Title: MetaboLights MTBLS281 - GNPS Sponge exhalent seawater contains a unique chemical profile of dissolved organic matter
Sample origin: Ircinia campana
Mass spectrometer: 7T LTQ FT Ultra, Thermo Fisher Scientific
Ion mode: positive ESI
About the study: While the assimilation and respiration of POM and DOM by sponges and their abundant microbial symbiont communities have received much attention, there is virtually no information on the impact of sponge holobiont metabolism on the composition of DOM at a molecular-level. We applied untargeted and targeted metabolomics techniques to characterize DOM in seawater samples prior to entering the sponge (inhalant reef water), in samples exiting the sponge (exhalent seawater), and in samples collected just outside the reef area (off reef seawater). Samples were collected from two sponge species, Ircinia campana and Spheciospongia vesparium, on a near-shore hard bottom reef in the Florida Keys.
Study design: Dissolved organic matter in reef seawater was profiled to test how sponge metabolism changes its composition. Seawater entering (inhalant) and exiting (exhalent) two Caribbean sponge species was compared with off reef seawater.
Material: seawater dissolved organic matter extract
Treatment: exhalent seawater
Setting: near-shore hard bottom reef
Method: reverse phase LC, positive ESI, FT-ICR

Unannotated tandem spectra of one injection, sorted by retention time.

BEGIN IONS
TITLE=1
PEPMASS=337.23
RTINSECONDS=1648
210.9722 6
263.0561 7
265.2249 7
267.2418 7
273.2759 7
274.9460 8
277.0088 12
278.1091 9
278.9277 7
281.1439 6
291.1486 17
291.9928 7
293.2173 16
294.1767 10
295.2168 11
296.2299 8
301.0093 11
309.1772 24
310.0095 12
319.1062 100
320.1059 32
322.1133 11
END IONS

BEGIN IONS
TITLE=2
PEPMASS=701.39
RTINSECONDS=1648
356.3056 24
371.0882 13
391.4089 24
415.2152 14
437.3924 22
448.5045 31
471.2444 14
498.1499 21
542.2662 12
641.1743 14
641.8415 13
643.7253 16
656.5766 26
657.2991 41
658.3566 16
664.8506 17
665.4234 28
669.1276 13
671.2154 19
682.8016 46
683.3887 100
684.2399 41
END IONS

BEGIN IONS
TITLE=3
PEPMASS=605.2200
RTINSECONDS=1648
256.7349 11
415.0522 15
416.3589 16
419.3407 16
437.1114 15
459.3198 15
477.2664 56
478.4876 15
507.0127 14
537.2358 12
544.8709 16
545.4908 21
547.2540 17
559.1262 14
560.4680 25
561.2849 43
572.0782 12
576.3754 18
577.4004 15
586.2781 20
587.2838 100
588.1653 25
END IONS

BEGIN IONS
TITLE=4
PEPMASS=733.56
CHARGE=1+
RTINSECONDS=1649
306.0908 24
335.2284 16
337.2121 16
361.3279 17
379.1442 23
475.0483 27
505.2850 19
511.0994 17
521.0889 33
551.5766 22
587.2703 17
605.3386 100
611.5018 27
631.2765 55
643.7960 16
664.9725 16
670.7268 40
688.0292 15
689.3233 27
697.3577 32
715.2727 72
716.1793 16
END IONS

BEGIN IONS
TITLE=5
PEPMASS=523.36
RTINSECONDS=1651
211.0815 16
266.9850 20
395.3684 13
409.8807 10
433.4600 15
443.3822 13
452.3318 20
461.2614 19
463.1908 13
464.2479 22
466.4015 12
477.2458 14
479.2244 39
479.9749 19
480.5479 12
487.2244 13
488.3105 14
493.0647 21
495.2914 15
505.1420 100
506.3017 39
523.3586 56
END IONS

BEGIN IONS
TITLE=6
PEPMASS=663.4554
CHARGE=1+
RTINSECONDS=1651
446.3110 2
463.2023 3
495.0647 3
535.2540 4
551.1891 40
561.2654 2
567.1562 2
591.2454 1
600.8327 1
603.1410 1
605.0391 2
606.6002 3
607.2453 100
617.3174 2
618.1650 3
619.3077 3
620.2825 2
627.3939 3
628.4803 2
645.1978 11
646.1025 2
663.4558 11
END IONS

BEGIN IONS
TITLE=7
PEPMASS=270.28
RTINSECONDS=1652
101.9102 11
170.1050 10
186.1133 12
188.0925 11
198.0837 9
200.1662 11
210.0422 39
212.0937 20
214.0702 17
224.0685 20
225.0838 17
226.0834 25
226.9856 17
228.0025 26
229.0379 19
234.1965 18
242.0673 54
243.0559 19
252.0908 100
253.2097 47
255.1179 18
256.0872 9
END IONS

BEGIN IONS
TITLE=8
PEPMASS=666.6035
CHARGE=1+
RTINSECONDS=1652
317.8824 15
332.1396 14
362.1414 14
452.4408 15
472.7118 15
492.2392 14
497.1497 20
530.4308 14
535.1554 16
538.6019 15
539.4373 34
569.2147 13
602.2107 42
605.3120 25
608.4254 36
610.2811 15
621.4972 13
623.0762 26
625.6824 15
631.4012 20
648.2567 100
649.2648 80
END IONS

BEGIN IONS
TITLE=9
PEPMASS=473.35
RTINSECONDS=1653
311.9827 4
315.0322 4
345.0824 8
359.2921 4
399.1110 4
413.3030 100
414.1430 6
415.1241 7
417.1100 5
427.3075 5
428.2059 6
429.1365 17
430.4525 13
431.2385 84
437.3078 7
441.2361 4
443.0717 5
444.0394 4
445.3398 8
454.2426 9
455.2082 42
456.2668 24
END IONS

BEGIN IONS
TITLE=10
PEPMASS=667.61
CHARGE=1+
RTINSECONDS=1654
224.2520 23
323.3317 32
337.0697 35
393.3893 38
480.9409 27
492.4274 26
501.4386 31
507.5517 41
535.3979 26
540.2300 29
547.2552 29
569.3431 37
588.4404 30
607.2535 27
609.2718 51
622.0227 38
623.3104 52
625.4572 48
626.5258 22
649.3815 100
650.4455 46
651.2985 23
END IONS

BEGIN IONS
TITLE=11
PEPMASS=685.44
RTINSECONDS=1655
265.2398 18
353.6903 16
359.3193 11
472.2086 10
522.9379 9
523.5190 9
528.4915 9
553.3587 15
557.5721 25
597.5212 13
610.0722 11
616.7902 10
625.5426 21
627.5099 20
638.7657 9
639.4749 65
643.2781 10
649.1111 10
650.2637 16
666.3574 16
667.1517 100
668.0120 18
END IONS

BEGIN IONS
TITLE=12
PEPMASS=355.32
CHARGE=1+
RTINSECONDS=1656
111.0060 1
129.0095 2
295.2515 9
296.1443 5
310.0717 1
311.2514 2
312.1630 2
313.1198 100
314.1740 54
327.2403 1
328.2305 1
331.0548 21
331.9578 16
337.1784 5
338.1447 3
END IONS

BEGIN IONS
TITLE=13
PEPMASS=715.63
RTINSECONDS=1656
325.0508 13
359.3474 16
385.1242 17
446.4438 11
486.4716 11
570.4257 13
583.3199 13
587.4902 18
588.2522 16
592.1052 11
593.2471 11
595.3313 24
596.4038 13
627.0117 11
656.5085 11
657.4709 72
658.2655 15
658.9298 24
671.6008 15
679.3891 17
697.4523 100
698.3104 30
END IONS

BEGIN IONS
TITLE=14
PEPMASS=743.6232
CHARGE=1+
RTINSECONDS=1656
419.3365 8
441.5198 10
452.1100 11
463.1501 16
465.8209 14
475.3729 10
489.2715 11
584.2693 9
598.2414 9
615.3358 10
654.2588 9
662.8965 13
683.6433 23
696.5862 17
697.3267 21
707.2922 21
707.9987 9
716.2601 9
724.7392 12
725.4794 100
726.2524 7
727.6017 27
END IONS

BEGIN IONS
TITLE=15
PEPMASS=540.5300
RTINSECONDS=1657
256.2781 88
311.3190 100
343.2535 4
371.2205 4
411.9112 4
454.1722 5
468.4757 4
478.4915 5
481.3697 7
482.3294 7
483.2695 4
484.5813 4
495.3269 8
495.9876 8
497.0013 9
504.3083 5
509.4762 5
512.3593 10
513.0842 5
522.1185 20
523.2659 32
531.5809 4
END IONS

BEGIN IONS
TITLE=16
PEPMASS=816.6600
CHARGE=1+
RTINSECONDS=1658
438.1046 20
469.9844 15
475.3073 17
516.7269 20
530.0112 10
544.4185 14
590.0950 13
601.4343 10
644.3137 10
658.8958 8
722.5591 9
725.1849 22
731.7691 11
755.4290 11
757.3647 16
758.3664 100
762.5466 11
770.7030 10
774.2170 14
780.1883 19
798.3619 50
800.4573 22
END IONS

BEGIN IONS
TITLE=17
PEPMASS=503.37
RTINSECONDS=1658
193.0238 10
206.9779 11
319.3537 11
343.1603 11
387.3828 11
416.1453 10
433.4191 17
441.2135 25
443.2658 12
444.2755 16
445.2101 18
457.2705 28
459.2040 36
460.1755 17
461.4272 16
467.0874 14
473.3418 12
475.1100 27
476.2677 11
485.1502 100
486.1053 71
487.1574 74
END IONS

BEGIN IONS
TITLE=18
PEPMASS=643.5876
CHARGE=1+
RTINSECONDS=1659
260.1353 18
308.3024 21
406.2576 15
415.8969 15
429.1663 19
469.2856 15
470.0273 16
485.3973 22
501.4467 23
515.3614 33
516.1722 16
563.2606 25
575.2631 22
583.3091 15
597.1617 28
598.2960 20
599.2745 43
600.1737 26
607.1858 26
624.9943 50
625.5186 100
626.4122 66
END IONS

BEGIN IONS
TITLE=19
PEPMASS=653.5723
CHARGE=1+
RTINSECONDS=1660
275.1965 10
279.0791 11
283.2998 47
317.3943 11
337.1875 14
352.8275 10
383.2905 29
389.3589 11
493.3176 13
507.2018 28
509.3498 13
525.3062 11
568.5894 14
608.1226 14
609.1677 22
611.3708 11
617.1368 11
618.2098 17
621.5990 10
626.4476 11
635.2915 100
636.3635 26
END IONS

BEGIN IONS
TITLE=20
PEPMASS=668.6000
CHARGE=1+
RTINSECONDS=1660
333.2654 24
368.1404 21
369.3812 23
377.3623 17
391.2288 19
435.1821 23
455.3174 16
505.4540 16
510.8007 22
514.2144 23
541.4879 49
587.7840 15
596.3382 22
597.2801 31
622.1010 27
623.1768 25
624.3085 22
625.2507 24
637.5531 17
641.2368 29
650.2029 100
651.2314 57
END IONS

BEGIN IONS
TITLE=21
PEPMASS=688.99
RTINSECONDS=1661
348.2393 13
385.3126 19
420.3162 11
447.1354 12
455.1086 13
461.4700 13
486.1531 12
504.8990 15
516.3310 10
523.2689 27
536.2745 19
542.3053 20
561.2102 28
618.1250 11
628.6552 14
630.7877 19
644.2328 62
645.1221 18
656.3860 17
660.2281 21
670.3646 38
671.3708 100
END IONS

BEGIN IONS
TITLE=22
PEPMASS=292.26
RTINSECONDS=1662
190.2207 3
204.0939 4
206.1235 3
208.0350 3
218.1525 4
219.1211 100
228.1939 3
232.1750 9
233.1197 6
234.2547 3
236.1269 4
246.1765 12
247.0273 5
248.1972 12
249.1468 4
250.1320 6
256.2091 5
260.1438 5
264.1054 12
265.1859 5
274.1073 44
275.0444 26
END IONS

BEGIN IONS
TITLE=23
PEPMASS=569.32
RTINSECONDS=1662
233.1824 10
380.1980 16
414.0686 9
416.9425 8
424.2216 17
451.3201 9
465.1485 11
481.0983 8
509.2385 19
511.3510 11
513.2747 8
525.2321 50
526.2269 17
532.7535 18
534.2737 11
537.2608 10
539.9672 10
541.3419 26
542.1625 10
550.4384 24
551.2187 100
552.2391 31
END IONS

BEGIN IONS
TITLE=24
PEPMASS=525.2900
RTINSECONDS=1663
280.9760 2
331.3072 3
436.2310 3
451.2774 4
454.2827 3
456.3861 2
463.2350 3
464.2752 4
465.1575 3
479.2693 4
480.0971 3
481.2946 10
482.1910 7
489.3113 4
496.4558 3
497.3370 6
498.0216 2
506.5853 4
507.2863 24
508.0927 6
515.7130 5
525.2889 100
END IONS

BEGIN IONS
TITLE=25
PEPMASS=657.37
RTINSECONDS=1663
426.2281 12
473.2327 12
476.2903 17
529.2357 10
542.3989 12
572.5513 16
574.9697 11
577.1636 9
593.3936 11
600.8968 10
611.5798 16
613.3586 37
614.4728 10
615.2849 16
621.1149 20
622.1285 12
628.5647 12
629.1665 16
630.3698 17
638.1953 18
639.0811 100
640.0633 38
END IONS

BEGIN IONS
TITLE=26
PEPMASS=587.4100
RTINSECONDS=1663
251.1364 10
307.0129 10
331.1775 54
385.3479 10
388.9534 10
459.3508 12
475.3022 12
489.1540 9
507.1989 13
525.3226 10
526.3022 9
527.1707 9
543.3651 38
544.3842 20
545.1573 9
546.2259 10
551.1386 13
558.2431 9
559.1632 17
568.4836 15
569.1396 100
570.2213 71
END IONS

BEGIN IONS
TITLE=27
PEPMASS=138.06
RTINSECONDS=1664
69.0121 3
69.9600 2
93.1235 2
94.9569 23
96.0858 39
96.9687 100
108.8934 5
110.0173 32
111.0063 9
113.0492 2
120.0384 14
121.0333 31
122.0741 2
123.1344 12
123.9278 5
128.9298 4
END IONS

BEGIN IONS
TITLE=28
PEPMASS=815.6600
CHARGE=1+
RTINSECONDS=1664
395.9490 11
485.2456 18
517.1783 14
519.1729 25
523.3351 18
541.8888 18
560.3832 12
562.7180 16
605.2682 10
669.2458 11
687.3143 35
695.4037 16
724.8829 12
725.4022 15
757.5076 100
771.2023 40
773.3036 46
774.5544 15
779.3835 67
788.0346 10
796.4935 12
797.3128 74
END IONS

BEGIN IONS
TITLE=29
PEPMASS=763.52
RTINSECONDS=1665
299.1949 10
302.2663 9
365.2531 15
401.1848 9
428.1769 15
451.9338 16
474.0707 11
481.4006 11
491.0858 9
507.2395 24
527.3172 9
592.4860 9
629.5375 14
635.4843 15
668.6995 14
703.3384 10
720.4557 12
726.6824 24
727.4337 16
735.1545 26
745.1612 100
746.5343 23
END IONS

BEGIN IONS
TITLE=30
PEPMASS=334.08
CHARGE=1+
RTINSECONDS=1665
219.0983 9
247.0457 8
261.1022 11
271.0339 9
272.0492 13
273.0540 8
274.0374 20
275.1880 11
276.1204 9
287.0912 18
288.0750 30
289.2350 17
290.1617 18
291.1107 10
298.0970 12
302.2166 8
304.2786 7
305.1097 15
306.1648 33
315.1413 56
316.2150 100
317.1344 27
END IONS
